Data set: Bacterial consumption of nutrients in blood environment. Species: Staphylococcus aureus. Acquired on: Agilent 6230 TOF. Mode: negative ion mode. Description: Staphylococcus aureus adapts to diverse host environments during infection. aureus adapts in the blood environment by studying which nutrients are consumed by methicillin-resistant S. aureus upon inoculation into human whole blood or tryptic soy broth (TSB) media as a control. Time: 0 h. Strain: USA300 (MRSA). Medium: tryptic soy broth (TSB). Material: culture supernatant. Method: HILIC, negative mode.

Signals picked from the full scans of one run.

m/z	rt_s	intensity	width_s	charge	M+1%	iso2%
1037.989	939	8.6e3	24	-	-	-
164.940	940	1.7e4	47	-	-	-
153.973	940	9.8e3	26	-	-	-
154.896	940	8.9e3	28	-	-	-
218.960	941	1.5e4	29	1	25	-
222.889	947	7.2e3	13	-	-	-
414.976	947	7.0e3	14	-	-	-
137.007	947	6.7e3	199	-	-	-
1021.641	949	9.2e3	10	-	-	-
357.024	949	8.6e3	46	-	-	-
237.959	950	6.5e3	9	-	-	-
298.900	950	6.5e3	19	-	-	-
111.868	952	1.0e4	25	-	-	-
116.928	952	6.6e3	42	-	-	-
296.905	954	1.2e4	33	-	-	-
172.830	956	2.8e4	456	-	-	-
296.972	956	6.8e3	31	-	-	-
358.927	958	1.4e4	104	1	21	-
171.832	958	7.3e3	72	-	-	-
90.133	959	1.4e4	27	-	-	-
414.971	964	9.2e3	26	-	-	-
315.833	965	6.4e3	384	-	-	-
357.017	968	7.9e3	11	-	-	-
237.955	968	7.2e3	30	-	-	-
340.924	968	6.9e3	91	-	-	-
90.135	974	1.3e4	10	-	-	-
1038.000	975	8.1e3	47	-	-	-
111.867	981	1.1e4	6	-	-	-
154.893	981	8.9e3	31	-	-	-
1021.602	982	9.2e3	10	-	-	-
164.936	985	1.1e4	22	-	-	-
270.801	985	6.8e3	27	-	-	-
90.132	989	1.3e4	18	-	-	-
164.932	991	9.7e3	27	-	-	-
357.018	992	7.3e3	9	-	-	-
63.986	994	9.2e3	162	-	-	-
357.010	999	8.5e3	7	-	-	-
1021.640	1000	8.8e3	9	-	-	-
296.903	1001	1.1e4	39	-	-	-
192.938	1001	7.2e3	15	-	-	-
209.971	1005	2.5e4	211	-	-	-
280.831	1007	6.5e3	20	-	-	-
111.864	1009	1.0e4	17	-	-	-
357.012	1010	8.9e3	45	-	-	-
1021.652	1012	8.8e3	6	-	-	-
237.954	1019	7.4e3	21	-	-	-
239.831	1020	6.4e3	40	-	-	-
1021.618	1021	9.6e3	11	-	-	-
90.139	1022	1.3e4	17	-	-	-
1037.996	1023	8.0e3	57	-	-	-
212.844	1033	6.6e3	60	-	-	-
235.032	1034	7.6e3	161	-	-	-
111.868	1036	1.0e4	21	-	-	-
192.941	1040	8.2e3	68	-	-	-
209.969	1044	2.6e4	55	-	-	-
154.891	1045	8.4e3	26	-	-	-
240.957	1051	9.6e3	22	-	-	-
90.133	1053	1.3e4	7	-	-	-
357.015	1054	7.3e3	6	-	-	-
1038.001	1055	7.9e3	48	-	-	-
222.876	1056	6.6e3	16	-	-	-
111.865	1063	1.0e4	10	-	-	-
357.010	1068	8.1e3	13	-	-	-
239.831	1068	7.2e3	34	-	-	-
298.893	1068	6.6e3	7	-	-	-
241.826	1075	6.4e3	136	-	-	-
90.134	1077	1.3e4	13	-	-	-
240.955	1077	9.4e3	39	-	-	-
154.886	1078	9.7e3	12	-	-	-
170.865	1080	1.9e4	450	-	-	-
357.013	1081	8.3e3	9	-	-	-
111.866	1082	1.1e4	15	-	-	-
154.890	1090	8.9e3	11	-	-	-
357.009	1092	8.8e3	72	-	-	-
212.842	1092	6.7e3	16	-	-	-
1037.991	1097	7.3e3	14	-	-	-
296.902	1099	8.6e3	15	-	-	-
1021.660	1100	8.8e3	10	-	-	-
90.137	1105	1.3e4	15	-	-	-
191.854	1108	7.1e3	231	-	-	-
239.831	1108	7.1e3	52	-	-	-
280.830	1109	7.2e3	140	-	-	-
172.861	1111	1.3e4	344	-	-	-
222.879	1112	6.8e3	10	-	-	-
1038.007	1112	6.8e3	25	-	-	-
1021.625	1113	9.6e3	18	-	-	-
111.865	1118	1.1e4	13	-	-	-
154.888	1118	9.6e3	55	-	-	-
237.954	1120	7.3e3	74	-	-	-
209.968	1125	2.3e4	29	-	-	-
1037.997	1127	8.2e3	30	-	-	-
222.874	1129	6.6e3	13	-	-	-
111.869	1130	1.0e4	9	-	-	-
1021.638	1131	9.3e3	7	-	-	-
241.825	1132	7.6e3	49	-	-	-
240.952	1135	7.5e3	5	-	-	-
296.901	1137	8.6e3	25	-	-	-
154.885	1142	8.9e3	12	-	-	-
1038.004	1143	7.3e3	6	-	-	-
209.967	1145	2.4e4	13	-	-	-
